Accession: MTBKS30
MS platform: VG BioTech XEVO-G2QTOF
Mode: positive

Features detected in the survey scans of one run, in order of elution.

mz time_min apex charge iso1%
691.375 6.86 2.7e2 - -
266.632 6.87 4.2e2 - -
139.987 6.87 5.1e2 - -
516.727 6.87 4.0e2 - -
285.106 6.87 3.9e2 - -
1014.493 6.87 3.0e2 - -
955.532 6.87 7.0e2 1 49
996.523 6.87 4.2e2 - -
267.135 6.87 2.9e2 - -
1019.596 6.87 3.4e2 - -
266.629 6.87 6.0e2 - -
1003.492 6.87 3.4e2 - -
169.976 6.87 3.3e2 - -
281.153 6.88 3.6e2 - -
759.847 6.88 3.2e2 1 42
749.874 6.88 3.1e2 - -
228.196 6.88 6.4e2 - -
506.233 6.88 5.9e2 - -
759.867 6.88 4.7e2 - -
990.556 6.88 3.1e2 - -
1001.472 6.88 2.9e2 - -
751.388 6.88 3.2e2 1 49
757.376 6.88 2.7e2 - -
274.620 6.88 5.2e2 2 37
247.147 6.88 4.6e2 - -
171.080 6.88 4.5e2 - -
749.373 6.88 3.5e2 - -
514.224 6.88 3.1e2 - -
1001.489 6.88 6.5e2 1 95
274.615 6.88 5.0e2 - -
760.369 6.88 3.4e2 - -
415.222 6.89 6.9e2 - -
759.354 6.89 6.1e2 - -
498.227 6.89 3.1e2 - -
995.494 6.89 6.2e2 - -
415.228 6.89 6.0e2 - -
515.729 6.89 5.5e2 - -
497.219 6.89 4.7e2 - -
305.118 6.89 4.6e2 - -
976.569 6.89 5.4e2 - -
228.200 6.89 4.7e2 - -
509.253 6.89 3.3e2 - -
514.735 6.89 3.2e2 - -
506.228 6.89 4.6e2 - -
757.363 6.89 3.4e2 2 114
976.513 6.89 5.3e2 - -
516.232 6.89 4.8e2 - -
171.087 6.89 4.0e2 - -
749.875 6.90 5.1e2 - -
1018.589 6.90 5.0e2 - -
1001.990 6.90 6.3e2 1 66
173.095 6.90 6.3e2 - -
530.309 6.90 6.2e2 1 22
938.515 6.90 5.4e2 - -
506.247 6.90 5.1e2 - -
247.150 6.90 4.3e2 1 21
304.621 6.90 4.8e2 - -
126.099 6.90 3.3e2 - -
515.238 6.90 5.9e2 - -
285.174 6.90 3.5e2 - -
1013.512 6.90 6.0e2 1 68
516.221 6.90 3.9e2 - -
266.159 6.90 3.8e2 - -
497.717 6.90 3.3e2 - -
284.124 6.90 3.2e2 - -
274.618 6.91 5.6e2 - -
282.612 6.91 5.4e2 - -
498.212 6.91 2.7e2 - -
527.229 6.91 3.8e2 - -
758.858 6.91 7.0e2 - -
506.744 6.91 4.4e2 - -
1018.605 6.91 3.1e2 - -
281.155 6.91 2.9e2 - -
303.118 6.91 2.8e2 - -
434.238 6.91 4.5e2 - -
996.526 6.91 3.7e2 - -
139.988 6.92 3.2e2 - -
452.253 6.92 6.1e2 - -
509.244 6.92 3.2e2 - -
274.622 6.92 2.9e2 - -
996.496 6.92 4.4e2 - -
1013.465 6.92 3.8e2 - -
1018.572 6.92 3.2e2 - -
304.617 6.92 3.0e2 - -
211.168 6.93 2.8e2 - -
434.239 6.93 3.6e2 - -
302.179 6.93 4.6e2 - -
284.178 6.94 4.4e2 - -
284.611 6.94 2.9e2 - -
228.197 6.94 5.6e2 1 13
1012.495 6.94 5.0e2 - -
470.245 6.94 3.7e2 - -
284.172 6.94 4.5e2 - -
526.231 6.94 5.1e2 - -
304.121 6.94 3.5e2 - -
471.268 6.94 3.0e2 - -
128.950 6.95 2.8e2 - -
169.976 6.95 3.0e2 - -
451.247 6.95 5.8e2 1 37
526.222 6.95 2.8e2 - -
111.521 6.96 3.0e2 - -
139.987 6.97 3.6e2 - -
504.287 6.97 3.4e2 - -
90.504 6.97 3.1e2 - -
169.979 6.98 3.0e2 - -
532.317 6.98 2.9e2 1 53
128.951 6.98 3.0e2 - -
516.327 6.99 3.0e2 - -
267.173 7.00 4.7e2 - -
223.061 7.00 2.8e2 - -
279.093 7.00 3.2e2 - -
488.291 7.00 2.9e2 - -
435.246 7.01 3.4e2 - -
516.334 7.01 3.3e2 - -
509.231 7.01 2.7e2 - -
435.254 7.02 3.1e2 - -
110.019 7.04 4.0e2 - -
267.174 7.04 2.9e2 - -
184.986 7.05 3.9e2 - -
90.506 7.06 3.8e2 - -
139.988 7.07 3.7e2 - -
214.091 7.08 3.8e2 - -
184.982 7.09 3.1e2 - -
139.986 7.10 3.1e2 - -
199.170 7.10 2.9e2 - -
130.967 7.10 2.9e2 - -
111.522 7.11 3.0e2 - -
139.988 7.12 3.0e2 - -
90.505 7.12 3.7e2 - -
158.004 7.13 2.7e2 - -
90.506 7.13 3.2e2 - -
169.977 7.15 3.6e2 - -
139.984 7.16 3.6e2 - -
453.259 7.17 3.0e2 - -
139.986 7.18 2.7e2 - -
486.294 7.19 4.1e2 1 28
158.957 7.19 4.0e2 - -
113.017 7.20 2.9e2 - -
110.019 7.21 3.2e2 - -
111.522 7.21 3.1e2 - -
507.227 7.21 5.2e2 - -
112.518 7.21 2.8e2 - -
434.234 7.21 7.1e2 - -
487.281 7.21 2.9e2 - -
184.986 7.22 3.9e2 - -
186.959 7.22 2.9e2 - -
434.249 7.22 4.1e2 - -
514.333 7.22 3.3e2 - -
415.225 7.23 6.4e2 - -
507.206 7.23 4.4e2 - -
452.253 7.23 4.3e2 - -
139.991 7.23 3.3e2 - -
169.976 7.24 2.9e2 - -
184.982 7.24 4.1e2 - -
486.295 7.24 3.6e2 - -
415.218 7.24 3.5e2 - -
451.245 7.25 6.0e2 - -
415.217 7.26 3.1e2 - -
204.137 7.27 3.4e2 - -
90.505 7.31 3.8e2 - -
204.138 7.31 3.3e2 - -
128.950 7.33 2.9e2 - -
111.521 7.33 3.8e2 - -
153.127 7.33 3.2e2 - -
147.930 7.35 2.9e2 - -
169.976 7.35 3.5e2 - -
110.019 7.35 3.3e2 - -
111.522 7.35 3.2e2 - -
184.985 7.36 4.8e2 - -
199.172 7.36 3.5e2 - -
90.504 7.37 3.6e2 - -
169.979 7.37 3.0e2 - -
311.201 7.37 5.0e2 - -
267.174 7.37 4.9e2 - -
293.183 7.38 2.9e2 - -
110.021 7.39 2.9e2 - -
293.194 7.39 2.7e2 - -
112.520 7.40 2.9e2 - -
169.975 7.42 2.9e2 - -
184.985 7.42 4.2e2 - -
223.097 7.43 4.8e2 - -
149.929 7.43 2.7e2 - -
245.079 7.43 3.6e2 - -
90.502 7.44 3.2e2 - -
158.962 7.44 5.2e2 - -
110.020 7.45 3.6e2 - -
150.027 7.45 5.1e2 - -
169.978 7.45 3.4e2 - -
245.075 7.45 3.2e2 - -
178.053 7.45 4.2e2 - -
111.521 7.48 4.0e2 - -
153.127 7.49 3.0e2 - -
251.204 7.50 2.9e2 - -
90.506 7.51 3.0e2 - -
139.986 7.53 4.0e2 - -
139.990 7.54 4.1e2 - -
497.268 7.54 2.7e2 - -
90.505 7.55 3.3e2 - -
149.024 7.55 2.7e2 - -
139.987 7.55 3.6e2 - -
139.985 7.57 3.0e2 - -
163.039 7.58 2.7e2 - -
153.129 7.59 2.9e2 - -
90.506 7.59 2.8e2 - -
184.985 7.60 5.1e2 - -
111.521 7.61 4.3e2 - -
139.988 7.61 4.7e2 - -
251.202 7.62 2.7e2 - -
158.960 7.63 6.2e2 1 11
158.964 7.64 3.2e2 - -
110.021 7.65 3.4e2 - -
90.507 7.66 4.0e2 - -
112.519 7.67 2.9e2 - -
186.982 7.68 3.4e2 - -
173.171 7.69 3.7e2 - -
184.985 7.70 5.5e2 - -
139.984 7.71 3.5e2 - -
269.211 7.71 3.1e2 - -
139.993 7.71 2.7e2 - -
139.987 7.72 4.3e2 - -
186.979 7.72 2.9e2 - -
113.017 7.73 3.0e2 - -
110.019 7.74 3.7e2 - -
199.170 7.74 2.8e2 - -
111.521 7.76 4.4e2 - -
451.248 7.77 5.2e2 - -
269.211 7.78 2.7e2 - -
111.521 7.79 5.1e2 - -
199.167 7.84 2.9e2 - -
110.019 7.84 3.3e2 - -
251.202 7.85 2.7e2 - -
112.519 7.87 3.3e2 - -
110.021 7.87 3.6e2 - -
90.505 7.89 3.9e2 - -
139.988 7.90 4.9e2 1 18
184.988 7.91 4.8e2 - -
251.202 7.92 3.4e2 - -
281.246 7.92 3.2e2 - -
169.978 7.92 2.8e2 - -
91.503 7.92 2.8e2 - -
453.254 7.92 2.8e2 - -
516.344 7.93 3.9e2 - -
158.963 7.93 4.4e2 1 15
186.981 7.93 3.0e2 - -
184.985 7.94 5.6e2 - -
90.507 7.94 3.8e2 - -
516.320 7.94 3.8e2 - -
125.096 7.95 2.8e2 - -
90.510 7.95 3.3e2 - -
275.607 7.96 2.8e2 - -
281.255 7.96 3.6e2 - -
267.174 7.96 6.6e2 - -
509.223 7.96 3.2e2 - -
251.198 7.97 3.1e2 - -
454.265 7.97 3.4e2 1 18
113.018 7.97 3.1e2 - -
111.521 7.98 3.6e2 - -
267.178 7.98 3.6e2 - -
453.270 7.99 4.6e2 - -
281.249 7.99 3.9e2 - -
184.983 7.99 4.5e2 - -
110.020 7.99 3.4e2 - -
139.987 7.99 3.8e2 - -
223.992 8.02 2.9e2 - -
110.020 8.04 3.5e2 - -
213.182 8.04 2.7e2 - -
281.251 8.05 3.1e2 - -
111.521 8.06 4.6e2 - -
184.987 8.06 3.9e2 - -
139.987 8.09 4.4e2 - -
90.506 8.09 4.2e2 - -
129.128 8.09 2.9e2 - -
111.521 8.09 4.6e2 - -
281.249 8.10 3.8e2 - -
449.235 8.10 3.3e2 - -
129.127 8.11 2.8e2 - -
90.509 8.13 3.0e2 - -
281.248 8.13 3.9e2 - -
110.018 8.15 2.7e2 - -
110.022 8.15 3.0e2 - -
139.988 8.16 4.5e2 - -
112.518 8.16 2.8e2 - -
90.507 8.17 4.5e2 - -
184.989 8.17 3.3e2 - -
90.505 8.17 4.2e2 - -
281.249 8.18 2.8e2 - -
325.235 8.19 3.0e2 - -
90.504 8.20 3.5e2 - -
325.238 8.20 2.8e2 - -
111.521 8.20 4.3e2 - -
113.017 8.20 2.7e2 - -
139.988 8.21 6.8e2 - -
112.519 8.22 2.8e2 - -
281.248 8.24 3.1e2 1 27
110.019 8.24 3.7e2 - -
110.022 8.24 3.2e2 - -
169.977 8.25 3.0e2 - -
90.506 8.27 5.1e2 - -
111.116 8.28 3.3e2 - -
281.249 8.29 3.5e2 - -
113.017 8.29 3.3e2 - -
199.169 8.30 2.7e2 - -
158.958 8.30 4.0e2 - -
112.516 8.30 3.2e2 - -
153.128 8.31 2.8e2 - -
112.520 8.31 2.7e2 - -
281.248 8.33 3.8e2 - -
279.230 8.34 3.5e2 - -
139.991 8.34 3.4e2 - -
279.234 8.34 3.6e2 - -
111.522 8.35 4.5e2 - -
281.247 8.37 3.8e2 - -
163.037 8.37 2.7e2 - -
111.519 8.38 3.2e2 - -
111.522 8.39 4.1e2 - -
158.961 8.40 4.7e2 - -
279.231 8.40 5.2e2 - -
297.241 8.41 2.9e2 - -
110.019 8.41 2.9e2 - -
110.019 8.42 3.4e2 - -
223.988 8.43 2.8e2 - -
110.018 8.44 3.3e2 - -
281.247 8.44 2.7e2 - -
184.985 8.44 6.0e2 - -
113.017 8.45 2.9e2 - -
186.984 8.45 2.7e2 - -
224.167 8.45 2.8e2 - -
141.982 8.46 3.4e2 - -
297.239 8.46 3.0e2 - -
281.246 8.47 3.8e2 - -
279.235 8.47 4.5e2 - -
186.982 8.49 3.0e2 - -
110.019 8.49 3.3e2 - -
297.243 8.51 2.9e2 - -
279.232 8.53 4.8e2 - -
90.506 8.53 4.6e2 - -
281.247 8.54 3.4e2 - -
111.520 8.55 5.0e2 - -
113.017 8.55 2.8e2 - -
186.982 8.56 3.2e2 - -
147.931 8.56 2.8e2 - -
297.246 8.58 2.8e2 - -
158.962 8.59 3.8e2 - -
279.230 8.60 4.0e2 - -
112.518 8.60 3.1e2 - -
223.988 8.61 2.7e2 - -
90.509 8.61 3.2e2 - -
184.986 8.62 6.2e2 - -
281.248 8.62 3.8e2 - -
90.503 8.62 3.1e2 - -
110.019 8.65 3.1e2 - -
139.985 8.65 4.4e2 - -
279.231 8.67 4.5e2 - -
184.992 8.68 3.2e2 - -
110.020 8.69 2.8e2 - -
297.241 8.70 3.2e2 - -
186.981 8.71 3.6e2 - -
90.505 8.71 5.3e2 - -
113.017 8.71 3.4e2 - -
112.519 8.72 3.2e2 - -
184.985 8.73 6.2e2 - -
279.236 8.73 3.6e2 - -
91.503 8.74 2.8e2 - -
158.962 8.75 4.8e2 - -
158.960 8.76 3.0e2 - -
90.504 8.77 3.9e2 - -
279.226 8.78 3.6e2 - -
297.244 8.78 3.0e2 - -
223.990 8.78 2.7e2 - -
279.232 8.78 3.6e2 - -
281.246 8.78 2.9e2 - -
184.988 8.78 4.7e2 - -
90.508 8.79 4.9e2 - -
113.016 8.80 3.2e2 - -
90.505 8.80 4.6e2 - -
279.226 8.81 3.2e2 - -
186.980 8.81 3.4e2 - -
112.517 8.82 3.4e2 - -
158.961 8.82 3.2e2 - -
184.988 8.83 4.8e2 - -
91.503 8.83 2.7e2 - -
156.991 8.87 2.9e2 - -
110.020 8.87 3.6e2 - -
158.959 8.87 3.1e2 - -
111.521 8.90 6.6e2 - -
140.996 8.90 2.9e2 - -
90.506 8.90 4.8e2 - -
190.959 8.91 2.7e2 - -
141.983 8.91 3.1e2 - -
279.233 8.91 4.3e2 - -
186.983 8.93 4.3e2 - -
110.021 8.94 3.1e2 - -
297.241 8.94 3.0e2 - -
158.961 8.94 4.0e2 - -
130.049 8.96 2.8e2 - -
90.504 8.96 5.5e2 - -
279.230 8.97 3.5e2 - -
112.520 8.97 2.7e2 - -
279.233 8.98 4.4e2 - -
140.997 8.98 2.9e2 - -
